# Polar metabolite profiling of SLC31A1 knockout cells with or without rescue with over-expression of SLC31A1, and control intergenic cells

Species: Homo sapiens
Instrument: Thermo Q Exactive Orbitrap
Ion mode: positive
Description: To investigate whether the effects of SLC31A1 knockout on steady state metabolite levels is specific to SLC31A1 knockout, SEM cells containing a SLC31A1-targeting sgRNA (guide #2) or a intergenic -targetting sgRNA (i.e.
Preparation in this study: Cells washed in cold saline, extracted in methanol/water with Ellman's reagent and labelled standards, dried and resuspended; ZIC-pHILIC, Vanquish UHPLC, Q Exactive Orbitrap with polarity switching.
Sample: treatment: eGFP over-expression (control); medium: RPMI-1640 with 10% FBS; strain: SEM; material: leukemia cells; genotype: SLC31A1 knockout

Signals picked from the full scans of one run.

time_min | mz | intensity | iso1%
8.39 | 225.048 | 7.1e6 | 8
8.42 | 203.066 | 1.3e8 | 8
8.42 | 185.056 | 3.9e7 | 8
8.42 | 167.045 | 1.5e7 | -
8.42 | 137.035 | 9.1e6 | 7
8.42 | 118.086 | 8.4e6 | -
8.42 | 344.091 | 6.3e6 | 15
8.44 | 247.058 | 2.3e7 | 6
8.44 | 187.071 | 2.1e7 | 9
8.44 | 155.045 | 4.9e6 | 6
8.47 | 269.040 | 5.2e6 | 7
8.50 | 217.082 | 6.5e6 | 8
8.52 | 323.012 | 4.4e6 | 7
8.58 | 143.045 | 1.5e8 | 6
8.58 | 125.034 | 2.4e7 | 5
8.58 | 166.061 | 1.5e7 | 7
8.58 | 247.140 | 1.0e7 | 9
8.58 | 196.073 | 9.9e6 | 6
8.58 | 104.071 | 9.8e6 | 4
8.58 | 178.071 | 6.6e6 | 6
8.58 | 215.066 | 6.4e6 | 9
8.58 | 244.081 | 4.4e6 | 10
8.58 | 298.094 | 4.1e6 | 8
8.58 | 208.081 | 3.8e6 | 7
8.60 | 212.095 | 7.2e7 | 8
8.60 | 219.097 | 2.8e7 | 10
8.60 | 132.102 | 2.2e7 | 7
8.60 | 114.091 | 5.7e6 | 7
8.60 | 204.044 | 5.6e6 | 7
8.60 | 192.086 | 4.4e6 | 8
8.60 | 148.060 | 4.3e6 | 6
8.60 | 171.040 | 3.2e6 | -
8.63 | 239.139 | 4.4e6 | 13
8.66 | 202.035 | 1.1e7 | 8
8.66 | 147.040 | 5.6e6 | 5
8.68 | 192.050 | 9.1e6 | 7
8.74 | 125.076 | 3.3e6 | -
8.76 | 274.092 | 5.5e6 | 14
8.76 | 206.066 | 3.4e6 | -
8.79 | 118.079 | 4.3e6 | -
8.79 | 74.060 | 4.0e6 | -
8.81 | 114.055 | 4.0e6 | -
8.81 | 292.103 | 3.3e6 | 12
8.84 | 133.069 | 1.3e7 | 5
8.84 | 713.067 | 8.9e6 | 5
8.84 | 86.060 | 8.9e6 | -
8.84 | 711.070 | 7.5e6 | 7
8.84 | 310.113 | 6.3e6 | 11
8.84 | 338.050 | 5.2e6 | -
8.84 | 717.061 | 4.3e6 | 7
8.84 | 446.054 | 4.2e6 | -
8.84 | 499.057 | 4.2e6 | -
8.84 | 340.047 | 3.7e6 | -
8.84 | 444.057 | 3.7e6 | -
8.84 | 709.073 | 3.4e6 | -
8.87 | 120.065 | 9.5e7 | 4
8.87 | 102.055 | 1.7e7 | 3
8.87 | 74.060 | 9.1e6 | 4
8.87 | 107.065 | 4.2e6 | -
8.89 | 333.086 | 8.4e7 | 12
8.89 | 125.076 | 2.6e7 | -
8.89 | 110.071 | 2.5e7 | 6
8.89 | 233.077 | 1.4e7 | -
8.89 | 440.061 | 7.6e6 | 16
8.92 | 132.066 | 6.3e8 | 0
8.92 | 156.077 | 1.7e8 | 7
8.92 | 104.107 | 1.5e8 | 11
8.92 | 165.088 | 1.4e8 | -
8.92 | 133.069 | 3.3e7 | 2
8.92 | 362.084 | 3.0e7 | 12
8.92 | 86.060 | 2.5e7 | 3
8.92 | 118.079 | 2.4e7 | -
8.92 | 146.165 | 1.5e7 | 6
8.92 | 129.066 | 1.2e7 | -
8.92 | 284.106 | 1.2e7 | 9
8.92 | 114.055 | 1.1e7 | 5
8.92 | 116.071 | 1.1e7 | 8
8.92 | 361.087 | 7.8e6 | -
8.92 | 355.068 | 6.6e6 | 14
8.92 | 164.085 | 6.1e6 | -
8.92 | 184.073 | 5.3e6 | -
8.95 | 258.110 | 1.4e9 | 9
8.95 | 132.076 | 3.5e8 | 0
8.95 | 441.163 | 2.8e7 | 21
8.95 | 133.080 | 1.6e7 | 10
8.95 | 336.088 | 1.5e7 | 7
8.95 | 280.092 | 6.9e6 | 13
8.95 | 432.144 | 4.5e6 | -
8.95 | 259.107 | 4.4e6 | -
8.95 | 251.124 | 3.6e6 | -
8.95 | 124.999 | 3.3e6 | -
8.95 | 114.066 | 3.3e6 | -
8.95 | 133.074 | 3.3e6 | -
8.97 | 90.055 | 3.4e7 | 4
9.00 | 104.107 | 2.8e8 | 6
9.03 | 94.062 | 4.9e6 | -
9.05 | 129.066 | 1.9e7 | 5
9.11 | 90.055 | 3.2e7 | -
9.11 | 105.111 | 1.0e7 | -
9.11 | 113.107 | 3.6e6 | 9
9.16 | 83.060 | 3.9e6 | -
9.18 | 323.095 | 3.5e6 | 11
9.18 | 248.035 | 3.4e6 | -
9.21 | 170.058 | 6.9e7 | 4
9.21 | 348.070 | 2.1e7 | 9
9.21 | 84.044 | 1.3e7 | -
9.21 | 265.112 | 1.1e7 | -
9.21 | 74.096 | 9.4e6 | -
9.21 | 101.071 | 4.3e6 | -
9.24 | 146.092 | 1.8e7 | 5
9.24 | 105.110 | 4.8e6 | -
9.29 | 173.056 | 1.1e7 | 8
9.29 | 101.071 | 6.8e6 | 6
9.29 | 169.058 | 3.5e6 | -
9.32 | 147.076 | 5.0e8 | 0
9.32 | 130.050 | 4.0e8 | 0
9.32 | 148.080 | 2.9e7 | 2
9.32 | 131.053 | 2.2e7 | 10
9.32 | 84.044 | 1.9e7 | 5
9.32 | 171.076 | 1.4e7 | 11
9.32 | 123.055 | 7.9e6 | -
9.32 | 83.060 | 4.0e6 | -
9.32 | 148.073 | 3.7e6 | -
9.34 | 664.117 | 2.3e7 | 24
9.40 | 95.060 | 4.0e6 | -
9.42 | 126.022 | 5.3e7 | 2
9.42 | 131.118 | 3.7e6 | -
9.45 | 146.165 | 1.6e7 | 8
9.48 | 133.061 | 6.2e7 | 5
9.48 | 361.183 | 6.7e6 | 14
9.48 | 87.055 | 5.1e6 | 4
9.48 | 116.034 | 3.5e6 | -
9.48 | 473.120 | 3.5e6 | 16
9.48 | 87.044 | 3.4e6 | -
9.50 | 90.055 | 1.3e7 | 4
9.53 | 104.071 | 3.5e7 | -
9.61 | 104.071 | 3.8e7 | 4
9.61 | 118.086 | 1.2e7 | 6
9.61 | 87.044 | 6.6e6 | 4
9.61 | 86.060 | 6.1e6 | 5
9.66 | 132.102 | 1.7e7 | 6
9.69 | 114.091 | 1.3e7 | 8
9.69 | 298.097 | 9.2e6 | 10
9.69 | 136.062 | 3.2e6 | 7
9.72 | 399.145 | 7.2e7 | 15
9.72 | 131.118 | 2.4e7 | 7
9.72 | 106.050 | 1.0e7 | -
9.72 | 83.060 | 4.3e6 | -
9.74 | 247.140 | 3.6e6 | 13
9.77 | 216.063 | 9.0e6 | -
9.77 | 395.161 | 4.3e6 | -
9.77 | 76.039 | 4.1e6 | -
9.80 | 262.050 | 6.8e7 | -
9.82 | 184.087 | 4.4e6 | -
9.82 | 184.057 | 3.7e6 | -
9.82 | 389.121 | 3.6e6 | -
9.85 | 184.065 | 2.6e7 | -
9.85 | 84.044 | 1.8e7 | 6
9.85 | 339.108 | 1.8e7 | 9
9.85 | 206.055 | 1.7e7 | 7
9.85 | 125.000 | 1.3e7 | -
9.85 | 427.106 | 1.2e7 | 14
9.85 | 185.070 | 1.0e7 | -
9.85 | 184.084 | 9.8e6 | -
9.85 | 550.206 | 9.0e6 | 15
9.85 | 154.074 | 5.5e6 | -
9.85 | 184.005 | 5.0e6 | -
9.85 | 98.984 | 4.0e6 | -
9.88 | 184.073 | 3.2e9 | 6
9.88 | 148.060 | 4.0e8 | 0
9.88 | 367.139 | 3.9e8 | 10
9.88 | 130.050 | 1.1e8 | 5
9.88 | 149.064 | 2.1e7 | 15
9.88 | 102.055 | 1.8e7 | 6
9.88 | 156.042 | 8.4e6 | -
9.88 | 104.107 | 5.5e6 | -
9.90 | 184.062 | 9.9e6 | -
9.90 | 184.089 | 3.8e6 | -
9.93 | 184.139 | 5.7e6 | -
10.04 | 136.060 | 8.8e6 | -
10.04 | 688.136 | 6.2e6 | 28
10.04 | 220.081 | 4.6e6 | 10
10.04 | 176.103 | 3.4e6 | -
10.06 | 505.069 | 1.7e8 | 21
10.06 | 508.073 | 1.1e7 | 17
10.06 | 527.052 | 4.3e6 | 26
10.12 | 74.096 | 6.1e6 | -
10.12 | 173.021 | 6.0e6 | 3
10.14 | 428.037 | 2.6e7 | 11
10.14 | 132.102 | 1.5e7 | 7
10.19 | 250.092 | 1.0e7 | 11
10.19 | 489.115 | 5.0e6 | 15
10.19 | 83.060 | 3.7e6 | -
10.27 | 120.065 | 3.4e6 | 5
10.30 | 166.071 | 8.5e7 | 6
10.30 | 608.089 | 5.2e6 | 22
10.33 | 245.113 | 8.4e6 | 10
10.33 | 204.087 | 4.1e6 | 11
10.38 | 146.165 | 4.1e6 | 8
10.38 | 185.056 | 3.2e6 | 7
10.54 | 231.097 | 7.2e6 | 9
10.65 | 142.026 | 4.0e6 | -
10.67 | 188.176 | 8.1e6 | 10
10.70 | 263.124 | 4.3e6 | 9
10.91 | 171.113 | 4.4e6 | 9
10.91 | 184.048 | 4.2e6 | -
10.91 | 104.071 | 3.6e6 | -
10.94 | 617.949 | 4.4e6 | -
10.94 | 705.940 | 3.4e6 | -
10.97 | 136.062 | 1.0e7 | -
10.97 | 618.074 | 3.7e6 | -
10.97 | 706.227 | 3.6e6 | -
10.99 | 212.095 | 3.3e7 | 7
11.07 | 508.003 | 7.1e7 | 11
11.07 | 529.972 | 2.3e7 | 24
11.07 | 570.999 | 1.2e7 | 27
11.07 | 706.083 | 4.2e6 | 5
11.07 | 706.370 | 3.5e6 | -
11.15 | 148.060 | 3.8e7 | 5
11.15 | 130.050 | 1.9e7 | 5
11.15 | 147.076 | 1.2e7 | 6
11.15 | 132.102 | 9.6e6 | -
11.15 | 74.096 | 9.2e6 | -
11.15 | 258.110 | 3.8e6 | -
11.18 | 405.010 | 5.4e6 | 11
11.18 | 422.036 | 3.5e6 | 10
11.26 | 136.062 | 2.6e7 | 5
11.26 | 140.082 | 8.0e6 | 6
11.26 | 247.094 | 4.3e6 | 11
11.26 | 180.050 | 3.5e6 | 6
11.29 | 291.130 | 1.1e7 | 10
11.39 | 177.051 | 1.5e7 | 5
11.39 | 134.045 | 1.2e7 | 5
11.42 | 199.032 | 1.5e7 | 5
11.42 | 305.098 | 1.1e7 | 12
11.42 | 709.935 | 8.1e6 | 4
11.42 | 203.150 | 6.6e6 | 9
11.42 | 350.156 | 3.8e6 | 14
11.45 | 327.080 | 1.1e7 | 12
11.45 | 710.078 | 8.0e6 | 4
11.45 | 828.090 | 6.2e6 | -
11.45 | 710.222 | 5.9e6 | 5
11.45 | 709.792 | 5.9e6 | -
11.45 | 362.119 | 5.1e6 | 13
11.45 | 827.923 | 4.4e6 | 136
11.47 | 828.424 | 4.0e6 | 7
11.47 | 710.365 | 3.7e6 | 5
11.50 | 242.642 | 1.2e7 | 26
11.55 | 157.170 | 7.5e6 | 10
11.55 | 277.103 | 4.7e6 | 11
11.93 | 613.160 | 8.5e6 | 25
12.06 | 262.051 | 3.5e6 | -
12.12 | 484.976 | 6.3e6 | 11
12.12 | 502.003 | 4.2e6 | 11
12.14 | 184.073 | 2.9e7 | 5
12.14 | 147.076 | 3.7e6 | -
12.17 | 132.102 | 7.8e6 | -
12.22 | 189.160 | 4.1e6 | 10
12.41 | 483.992 | 3.8e6 | 9
12.57 | 328.075 | 1.8e7 | 11
12.57 | 306.093 | 1.6e7 | 11
12.57 | 132.102 | 8.3e6 | -
12.57 | 116.071 | 7.0e6 | 6
12.57 | 133.097 | 5.8e6 | 6
12.57 | 263.087 | 3.5e6 | 10
12.57 | 344.049 | 3.5e6 | 12
12.76 | 146.165 | 8.1e6 | 8
12.76 | 144.102 | 4.4e6 | 7
12.79 | 161.128 | 1.1e7 | 8
12.87 | 74.096 | 7.3e6 | -
13.06 | 523.998 | 5.3e6 | 13
13.14 | 74.096 | 6.9e6 | -
13.47 | 74.096 | 7.3e6 | -
13.49 | 246.181 | 4.1e6 | 12
13.49 | 113.107 | 3.6e6 | -
13.55 | 74.096 | 6.5e6 | -
13.58 | 218.186 | 3.3e6 | 10
13.63 | 130.086 | 5.4e6 | 6
13.66 | 155.127 | 1.4e7 | -
13.66 | 147.113 | 9.5e6 | -
13.66 | 137.103 | 6.8e6 | -
13.74 | 344.059 | 2.3e7 | 12
13.74 | 322.077 | 2.2e7 | 12
13.74 | 367.135 | 8.2e6 | 14
13.74 | 360.033 | 3.8e6 | 13
13.76 | 74.096 | 6.9e6 | -
14.06 | 74.096 | 8.1e6 | -
14.09 | 136.062 | 4.5e6 | -
14.09 | 130.097 | 3.7e6 | -
14.11 | 175.119 | 3.3e8 | 6
14.11 | 176.116 | 4.4e6 | 6
14.17 | 185.127 | 6.6e7 | -
14.38 | 127.098 | 3.6e6 | 5
14.55 | 74.096 | 9.4e6 | -
15.31 | 113.107 | 3.8e6 | -
15.50 | 132.102 | 6.1e6 | -
15.99 | 74.096 | 7.4e6 | -
16.18 | 113.107 | 3.6e6 | -
16.21 | 132.102 | 5.8e6 | -
16.40 | 74.096 | 8.8e6 | -
16.40 | 72.081 | 3.4e6 | -
16.70 | 72.081 | 3.3e6 | -
16.86 | 72.081 | 4.4e6 | -
16.86 | 89.107 | 3.5e6 | -
16.97 | 74.096 | 6.6e6 | -
17.10 | 72.081 | 4.4e6 | -
17.10 | 89.107 | 3.4e6 | -
17.35 | 89.107 | 3.7e6 | -
17.51 | 129.138 | 3.4e6 | 7
17.51 | 113.107 | 3.4e6 | -
17.54 | 74.096 | 6.5e6 | -
17.54 | 72.081 | 5.3e6 | 5
17.54 | 89.107 | 4.2e6 | -
17.59 | 74.096 | 5.6e6 | -
17.70 | 128.953 | 4.6e8 | -
17.78 | 168.946 | 6.1e7 | 1
17.78 | 508.847 | 9.5e6 | -
17.78 | 128.948 | 3.5e6 | -
17.81 | 424.864 | 1.7e7 | -
17.81 | 402.882 | 1.6e7 | 6
17.81 | 592.829 | 7.7e6 | -
17.81 | 570.847 | 6.6e6 | -
17.81 | 676.811 | 5.7e6 | -
17.81 | 130.958 | 3.5e6 | -
17.81 | 341.885 | 3.4e6 | -
17.83 | 296.918 | 7.1e6 | 5
17.83 | 486.865 | 6.9e6 | 6
17.83 | 464.883 | 5.0e6 | 7
17.83 | 380.900 | 3.7e6 | -
17.86 | 318.900 | 2.0e7 | 4
17.86 | 614.811 | 8.1e6 | 7
17.86 | 654.829 | 5.0e6 | 9
17.86 | 128.958 | 3.6e6 | -
17.91 | 274.910 | 1.7e8 | 2
17.91 | 234.918 | 1.5e8 | 2
17.91 | 340.882 | 9.1e7 | -
17.91 | 380.874 | 7.3e7 | 3
17.91 | 446.846 | 4.8e7 | 6
17.91 | 486.839 | 4.1e7 | 5
17.91 | 552.811 | 3.8e7 | -
17.91 | 208.938 | 2.8e7 | -
17.91 | 420.867 | 1.7e7 | 4
17.91 | 658.775 | 1.7e7 | 7
17.91 | 592.803 | 1.7e7 | 9
17.91 | 354.895 | 1.3e7 | -
17.91 | 636.793 | 1.2e7 | 8
17.91 | 530.829 | 1.0e7 | 8
17.91 | 252.928 | 8.2e6 | -
17.91 | 764.739 | 8.1e6 | 10
17.91 | 358.892 | 7.8e6 | 5
17.91 | 720.775 | 7.0e6 | 9
17.91 | 698.767 | 6.8e6 | -
17.91 | 804.759 | 5.6e6 | -
17.91 | 826.740 | 5.1e6 | 10
17.91 | 782.776 | 5.0e6 | 14
17.91 | 742.757 | 4.5e6 | 9
17.91 | 398.885 | 3.5e6 | -
17.94 | 128.953 | 5.4e8 | 1
17.94 | 698.794 | 6.4e6 | 10
17.96 | 314.903 | 3.1e7 | 3
18.12 | 568.785 | 3.7e6 | 7
18.15 | 356.856 | 1.1e7 | 4
18.15 | 396.848 | 9.3e6 | 4
18.15 | 462.820 | 4.5e6 | 5
18.15 | 502.813 | 3.9e6 | 6
18.18 | 250.891 | 2.7e7 | 2
18.18 | 290.884 | 2.3e7 | 2
18.18 | 224.912 | 4.7e6 | -
18.18 | 334.874 | 3.2e6 | -
18.20 | 144.927 | 1.0e8 | 1
18.20 | 184.920 | 1.2e7 | 1
18.20 | 412.822 | 4.6e6 | 4
18.23 | 306.858 | 1.2e7 | 2
18.23 | 372.830 | 5.8e6 | 5
18.26 | 266.865 | 1.6e7 | 3
18.26 | 78.956 | 8.8e6 | -
18.26 | 200.894 | 8.1e6 | 1
18.26 | 388.804 | 3.5e6 | 4
18.28 | 322.832 | 6.6e6 | 2
18.31 | 160.901 | 6.5e7 | 1
18.31 | 282.839 | 1.0e7 | 3
18.34 | 216.868 | 4.3e6 | -
18.34 | 338.806 | 3.3e6 | 2
18.36 | 94.930 | 1.4e7 | -
18.36 | 298.813 | 5.9e6 | 2
18.39 | 176.875 | 3.0e7 | 1
18.45 | 250.051 | 3.4e6 | 7
18.47 | 94.930 | 1.2e7 | -
18.53 | 74.096 | 4.3e6 | -
18.61 | 128.953 | 2.5e7 | -
18.61 | 168.946 | 3.6e6 | -
18.61 | 113.107 | 3.4e6 | -
18.64 | 74.096 | 4.9e6 | -
18.88 | 128.953 | 1.4e7 | 1
18.88 | 144.927 | 6.0e6 | -
18.88 | 74.096 | 5.8e6 | -
18.88 | 72.081 | 3.6e6 | -
19.18 | 74.096 | 5.8e6 | -
19.32 | 74.096 | 5.8e6 | -
19.32 | 129.139 | 3.2e6 | -
19.68 | 74.096 | 5.7e6 | -
